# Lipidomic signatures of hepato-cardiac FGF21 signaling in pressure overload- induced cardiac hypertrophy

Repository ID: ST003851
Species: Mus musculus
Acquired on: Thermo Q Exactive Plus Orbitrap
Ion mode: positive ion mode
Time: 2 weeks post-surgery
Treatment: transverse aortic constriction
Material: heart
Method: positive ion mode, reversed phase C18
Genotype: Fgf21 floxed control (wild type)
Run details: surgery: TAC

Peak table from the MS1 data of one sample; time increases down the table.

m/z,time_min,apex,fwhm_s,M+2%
1009.795,15.25,4.7e5,12,-
636.556,15.25,4.2e5,21,-
1028.803,15.25,3.6e5,10,-
211.132,15.25,1.3e5,24,-
546.400,15.25,1.1e5,19,-
1020.800,15.29,1.7e6,16,-
934.785,15.29,1.7e6,8,-
892.717,15.29,1.4e6,6,-
952.831,15.29,1.0e6,6,-
909.768,15.29,5.4e5,6,-
724.717,15.29,2.0e5,15,-
950.816,15.32,1.1e6,11,87
985.798,15.32,1.1e6,11,-
980.854,15.32,9.7e5,8,-
1439.993,15.32,4.8e5,8,-
589.519,15.32,2.9e5,21,-
830.723,15.36,1.8e6,8,-
1000.832,15.36,1.8e6,6,-
615.534,15.36,1.5e6,13,-
987.794,15.36,1.5e6,19,-
1466.009,15.36,1.2e6,6,-
1200.893,15.36,9.3e5,8,34
1226.908,15.36,6.3e5,8,-
1046.813,15.36,6.2e5,15,-
956.769,15.36,3.1e5,15,-
362.216,15.36,1.3e5,58,-
1036.832,15.39,1.8e6,6,-
399.252,15.39,1.8e6,8,-
708.526,15.39,1.4e6,6,-
910.756,15.39,1.3e6,6,-
1052.863,15.39,1.2e6,15,-
1078.878,15.39,6.9e5,6,-
982.785,15.39,4.4e5,13,-
1409.983,15.39,3.1e5,8,-
590.426,15.39,1.7e5,13,-
274.274,15.43,8.1e5,264,-
740.676,15.43,5.6e5,8,-
1401.978,15.43,4.6e5,11,-
1459.997,15.43,3.2e5,8,-
358.367,15.43,1.6e5,64,-
988.805,15.46,1.7e6,15,-
976.831,15.46,1.4e6,8,-
1419.004,15.46,7.1e5,11,-
974.794,15.46,6.0e5,13,-
385.273,15.46,4.9e5,13,-
1044.857,15.46,4.6e5,21,-
1040.862,15.50,1.8e6,13,-
1038.848,15.50,1.7e6,15,-
1054.879,15.50,1.2e6,19,-
1066.878,15.50,1.1e6,6,-
860.770,15.50,8.6e5,8,-
1487.016,15.50,3.8e5,8,-
1048.828,15.50,2.3e5,17,-
179.106,15.50,1.3e5,169,-
958.785,15.53,5.6e5,10,-
1434.023,15.53,1.5e5,12,-
910.784,15.57,1.5e6,8,-
968.827,15.57,1.1e6,6,-
1485.050,15.57,1.1e6,15,37
615.534,15.57,9.8e5,10,-
880.746,15.57,5.6e5,8,-
1460.038,15.57,3.1e5,12,-
754.692,15.57,2.6e5,12,-
330.336,15.60,2.4e5,64,-
780.707,15.60,2.2e5,10,-
474.306,15.60,2.0e5,206,-
478.300,15.60,1.3e5,19,-
988.807,15.64,1.4e6,8,-
949.771,15.64,1.4e6,6,-
1002.848,15.64,1.4e6,8,36
962.793,15.64,1.3e6,15,-
951.740,15.64,1.2e6,6,-
1056.835,15.64,9.8e5,12,34
806.724,15.64,8.0e5,8,-
1030.851,15.64,7.6e5,8,-
1228.923,15.64,7.1e5,6,-
502.316,15.64,6.6e5,223,-
926.789,15.64,3.3e5,8,-
272.185,15.64,1.7e5,108,-
267.158,15.64,1.2e5,10,-
1403.994,15.67,1.4e6,10,-
1042.879,15.67,1.3e6,8,-
1056.894,15.67,1.2e6,8,-
984.800,15.67,5.0e5,6,-
1438.014,15.67,2.4e5,8,-
515.423,15.67,2.3e5,27,-
487.392,15.67,2.3e5,48,-
927.820,15.71,1.4e6,8,-
885.754,15.71,9.5e5,6,-
1066.879,15.71,5.9e5,6,-
1082.906,15.71,2.6e5,27,-
964.808,15.74,1.8e6,16,-
768.708,15.74,9.0e5,8,-
989.827,15.74,8.4e5,16,-
1006.852,15.74,8.4e5,16,-
1020.861,15.74,7.9e5,23,-
1046.873,15.74,3.2e5,14,-
1069.897,15.74,2.2e5,19,-
792.623,15.78,8.0e5,6,-
934.762,15.78,6.8e5,6,-
402.248,15.78,1.6e5,208,-
904.832,15.81,1.3e6,14,-
573.487,15.81,4.4e5,12,-
1461.051,15.81,2.3e5,12,-
460.290,15.81,2.1e5,204,-
348.325,15.81,1.1e5,23,-
881.760,15.84,1.5e6,6,-
939.790,15.84,8.6e5,10,-
438.379,15.84,2.6e5,195,-
300.144,15.84,2.5e5,56,-
275.277,15.84,1.5e5,115,-
186.058,15.87,1.3e6,64,-
369.351,15.87,1.2e6,10,-
1406.009,15.87,1.1e6,10,47
651.535,15.87,9.6e5,8,-
474.285,15.87,3.1e5,237,-
195.122,15.87,2.3e5,62,-
378.248,15.87,2.2e5,217,-
346.222,15.87,2.2e5,212,-
386.253,15.87,1.8e5,202,-
512.416,15.87,1.3e5,206,-
490.301,15.87,1.0e5,194,-
1423.035,15.91,1.5e6,10,46
967.825,15.91,1.2e6,10,-
927.741,15.91,1.2e6,14,-
953.756,15.91,1.0e6,10,-
993.840,15.91,9.2e5,25,-
1450.053,15.91,8.6e5,10,-
782.724,15.91,5.9e5,10,-
979.771,15.91,5.2e5,12,-
1476.070,15.91,5.2e5,12,-
1433.028,15.91,5.1e5,8,-
933.847,15.91,4.5e5,20,-
464.322,15.91,1.9e5,102,-
270.315,15.91,1.8e5,63,-
778.590,15.91,1.8e5,91,-
424.363,15.91,1.7e5,138,-
704.515,15.91,1.6e5,10,-
1044.894,15.94,1.6e6,12,-
1058.910,15.94,1.2e6,8,-
876.803,15.94,1.0e6,12,-
808.739,15.94,8.6e5,8,-
631.567,15.94,2.6e5,18,-
1084.867,15.94,2.3e5,8,-
928.810,15.98,8.2e5,16,-
1050.847,15.98,4.4e5,8,-
176.139,15.98,1.3e5,68,-
183.101,15.98,1.0e5,14,-
1026.848,16.01,1.8e6,10,-
929.756,16.01,1.4e6,20,-
966.822,16.01,1.3e6,18,-
955.772,16.01,1.3e6,16,-
1060.925,16.01,1.0e6,8,-
406.280,16.01,3.7e5,209,-
1022.874,16.01,3.6e5,10,-
1021.867,16.01,3.0e5,20,-
930.736,16.01,2.6e5,6,-
1472.964,16.01,1.7e5,46,-
1474.978,16.01,1.1e5,18,-
962.816,16.05,1.9e6,8,-
1046.910,16.05,1.5e6,18,-
933.811,16.05,1.2e6,12,-
936.777,16.05,7.5e5,12,-
988.832,16.05,5.9e5,10,-
506.332,16.05,1.7e5,206,-
890.794,16.08,1.1e6,16,-
1052.864,16.08,4.2e5,10,-
390.248,16.08,2.2e5,234,-
692.523,16.08,1.7e5,83,-
318.191,16.08,1.7e5,295,-
422.275,16.08,1.4e5,156,-
352.305,16.08,1.2e5,88,-
478.301,16.08,1.1e5,178,-
958.852,16.11,1.8e6,10,-
984.867,16.11,1.3e6,10,-
551.503,16.11,1.1e6,8,-
999.877,16.11,6.6e5,6,-
473.264,16.11,4.2e5,10,-
158.154,16.11,3.6e5,41,-
229.227,16.11,3.4e5,14,-
239.148,16.11,2.7e5,79,-
366.248,16.11,2.2e5,205,-
468.389,16.11,1.6e5,211,-
532.348,16.11,1.2e5,188,-
968.838,16.15,1.5e6,6,-
996.866,16.15,1.4e6,10,-
1010.881,16.15,8.1e5,10,-
360.238,16.15,3.4e5,210,-
404.264,16.15,3.1e5,215,-
434.275,16.15,1.8e5,206,-
518.332,16.15,1.5e5,182,-
792.553,16.15,1.5e5,48,-
372.238,16.15,1.2e5,180,-
1008.894,16.18,1.8e6,8,-
981.787,16.18,6.6e5,16,-
1002.821,16.18,6.4e5,8,-
450.307,16.18,2.0e5,219,-
496.421,16.18,1.3e5,210,-
880.776,16.21,9.7e5,12,-
1072.926,16.21,3.9e5,12,-
880.833,16.21,3.2e5,12,-
370.258,16.21,1.3e5,18,-
334.185,16.21,1.1e5,14,-
915.799,16.25,1.7e6,10,-
1028.863,16.25,1.2e6,10,-
983.802,16.25,1.1e6,8,-
957.787,16.25,1.0e6,8,-
418.280,16.25,3.5e5,209,-
832.776,16.25,3.5e5,14,-
388.269,16.25,3.4e5,173,-
448.290,16.25,2.4e5,219,-
227.206,16.25,2.4e5,14,-
392.264,16.25,2.2e5,213,-
394.280,16.25,2.0e5,204,-
1471.961,16.25,1.8e5,52,-
430.316,16.25,1.8e5,206,-
815.700,16.25,1.1e5,27,-
168.102,16.25,1.0e5,10,-
1048.926,16.28,1.8e6,8,-
858.792,16.28,1.7e6,14,-
1062.941,16.28,1.2e6,10,-
1054.879,16.28,2.8e5,14,-
900.782,16.32,1.2e6,8,-
990.848,16.32,1.0e6,8,-
881.757,16.35,1.8e6,8,-
960.868,16.35,1.5e6,10,-
866.818,16.35,1.4e6,6,-
892.811,16.35,1.3e6,14,-
908.863,16.35,6.2e5,19,-
520.348,16.35,2.1e5,207,-
420.259,16.35,1.6e5,187,-
227.175,16.35,1.3e5,192,-
478.338,16.35,1.3e5,167,-
330.263,16.35,1.0e5,15,-
944.840,16.38,1.9e6,8,-
970.854,16.38,1.7e6,8,-
998.883,16.38,1.5e6,8,72
629.550,16.38,9.6e5,12,-
986.883,16.38,9.1e5,8,-
1012.899,16.38,8.1e5,8,-
575.503,16.38,6.7e5,8,-
396.332,16.38,3.3e5,172,-
313.273,16.38,2.3e5,109,-
364.232,16.38,1.7e5,179,-
332.206,16.38,1.5e5,115,-
432.259,16.38,1.3e5,192,-
884.807,16.42,1.8e6,8,-
1004.838,16.42,8.1e5,6,-
959.802,16.42,7.7e5,12,-
1074.942,16.42,4.4e5,17,-
1009.818,16.42,2.7e5,14,-
476.322,16.42,2.4e5,217,-
638.656,16.42,1.3e5,163,-
652.672,16.42,1.3e5,166,-
810.601,16.42,1.1e5,15,-
1020.895,16.46,1.8e6,11,-
1030.879,16.46,1.6e6,8,-
1048.926,16.46,1.3e6,13,-
994.879,16.46,1.1e6,8,-
1036.926,16.46,7.5e5,11,-
1088.957,16.46,4.0e5,19,-
1022.910,16.49,1.8e6,11,-
838.786,16.49,1.5e6,9,-
1064.957,16.49,6.8e5,11,-
1056.893,16.49,2.8e5,14,-
968.863,16.53,1.8e6,8,-
1050.941,16.53,9.6e5,11,-
1076.957,16.53,5.9e5,19,-
1090.972,16.53,5.3e5,9,-
563.540,16.53,5.2e5,17,-
537.524,16.53,4.6e5,17,-
943.828,16.53,3.4e5,13,-
374.253,16.53,3.0e5,206,-
1011.834,16.53,2.6e5,17,-
937.841,16.56,1.3e6,6,-
992.863,16.56,1.1e6,8,-
1018.878,16.56,6.0e5,8,-
344.243,16.56,2.1e5,221,-
1102.973,16.56,2.0e5,19,-
458.420,16.56,8.7e4,146,-
962.853,16.60,1.0e6,13,-
434.311,16.60,2.3e5,198,-
444.332,16.60,1.2e5,185,-
414.321,16.60,1.0e5,148,-
506.369,16.60,8.7e4,145,-
881.827,16.63,1.7e6,9,-
961.818,16.63,1.6e6,8,-
935.803,16.63,1.4e6,8,31
894.848,16.63,1.2e6,8,-
909.788,16.63,1.1e6,8,-
603.534,16.63,8.3e5,8,-
988.899,16.63,6.5e5,9,-
963.827,16.63,4.4e5,6,-
937.899,16.63,3.5e5,6,-
462.306,16.63,2.9e5,210,-
376.269,16.63,2.2e5,182,-
358.222,16.63,1.2e5,142,-
193.122,16.63,1.0e5,150,-
256.263,16.63,8.5e4,149,-
1032.895,16.67,1.6e6,11,-
982.854,16.67,1.3e6,11,-
938.850,16.67,1.1e6,17,-
1052.957,16.67,1.0e6,8,-
1066.972,16.67,8.6e5,13,-
987.834,16.67,3.4e5,15,-
436.291,16.67,1.0e5,143,-
1048.926,16.70,8.3e5,6,-
1058.910,16.70,1.7e5,17,-
164.143,16.70,1.4e5,101,-
1116.989,16.70,1.3e5,13,-
1008.894,16.74,1.9e6,10,-
1050.942,16.74,7.6e5,10,-
1078.972,16.74,3.1e5,17,-
1093.993,16.74,2.2e5,9,-
888.838,16.77,1.8e6,5,-
1034.910,16.77,1.1e6,19,-
867.821,16.77,4.8e5,10,-
996.895,16.77,4.2e5,15,-
1104.989,16.77,1.8e5,18,-
170.117,16.77,7.4e4,8,-
990.885,16.81,9.7e5,9,-
964.869,16.83,1.7e6,7,-
914.854,16.83,9.2e5,9,-
1006.916,16.83,4.2e5,9,-
1034.946,16.83,2.1e5,12,-
938.854,16.85,1.4e6,5,-
963.835,16.85,1.0e6,7,38
1001.905,16.85,4.0e5,6,-
452.394,16.85,1.0e5,153,-
372.311,16.85,7.6e4,138,-
1054.973,16.88,1.8e6,7,-
1068.989,16.88,1.5e6,8,29
959.862,16.88,1.3e6,6,-
990.942,16.88,1.2e6,6,-
933.847,16.88,1.1e6,6,-
937.820,16.88,6.3e5,6,-
989.850,16.88,5.7e5,6,-
992.898,16.88,3.2e5,8,-
806.796,16.88,1.8e5,7,-
430.389,16.88,9.5e4,153,-
462.342,16.88,9.2e4,156,-
810.601,16.88,8.6e4,136,-
187.061,16.88,7.2e4,91,-
278.175,16.88,7.1e4,141,-
1010.910,16.90,1.5e6,6,-
922.880,16.90,6.7e5,5,-
1060.926,16.90,3.4e5,7,-
1080.988,16.90,2.6e5,9,-
1095.004,16.90,2.2e5,15,-
966.882,16.93,7.6e5,9,-
1008.929,16.93,2.1e5,8,-
1050.977,16.93,1.7e5,7,-
1035.914,16.94,5.9e5,6,-
940.870,16.94,5.8e5,6,-
982.916,16.94,1.9e5,11,-
1105.993,16.94,1.5e5,16,-
1119.005,16.94,1.3e5,14,-
666.688,16.94,8.0e4,135,-
1008.895,16.96,8.5e5,4,-
858.827,16.96,4.3e5,4,-
1121.020,16.96,1.0e5,7,-
998.911,16.98,8.6e5,8,-
832.812,16.98,3.8e5,4,-
951.835,16.98,1.4e5,5,-
1063.945,16.98,1.3e5,15,-
920.864,17.00,1.1e6,7,-
942.885,17.00,9.8e5,6,23
894.849,17.00,3.4e5,8,-
984.932,17.00,3.4e5,4,-
1026.979,17.00,2.1e5,4,-
916.870,17.03,1.6e6,5,20
890.854,17.03,1.2e6,5,16
958.917,17.03,5.3e5,5,-
1037.930,17.03,4.1e5,10,-
932.901,17.03,3.9e5,5,-
974.947,17.03,2.2e5,5,-
617.587,17.03,1.9e5,5,-
1108.009,17.03,8.1e4,7,-
992.901,17.05,5.3e5,6,-
1048.927,17.05,1.0e5,13,-
1056.989,17.07,1.7e6,8,-
1071.005,17.07,1.6e6,8,27
991.867,17.07,5.1e5,6,29
1044.989,17.09,1.4e6,6,29
1054.974,17.09,8.2e5,5,-
1083.005,17.09,5.2e5,5,-
1097.021,17.09,4.7e5,5,30
965.851,17.09,4.5e5,5,-
966.885,17.09,4.4e5,4,-
1024.927,17.09,1.2e5,11,-
976.928,17.11,1.0e6,4,-
1018.974,17.11,6.1e5,5,-
986.889,17.11,5.3e5,6,24
1020.930,17.11,9.1e4,6,-
625.644,17.11,7.7e4,134,-
908.864,17.13,1.3e6,4,-
950.912,17.13,4.4e5,4,-
992.958,17.13,3.0e5,4,-
1039.945,17.13,2.0e5,11,-
1036.962,17.13,1.1e5,6,-
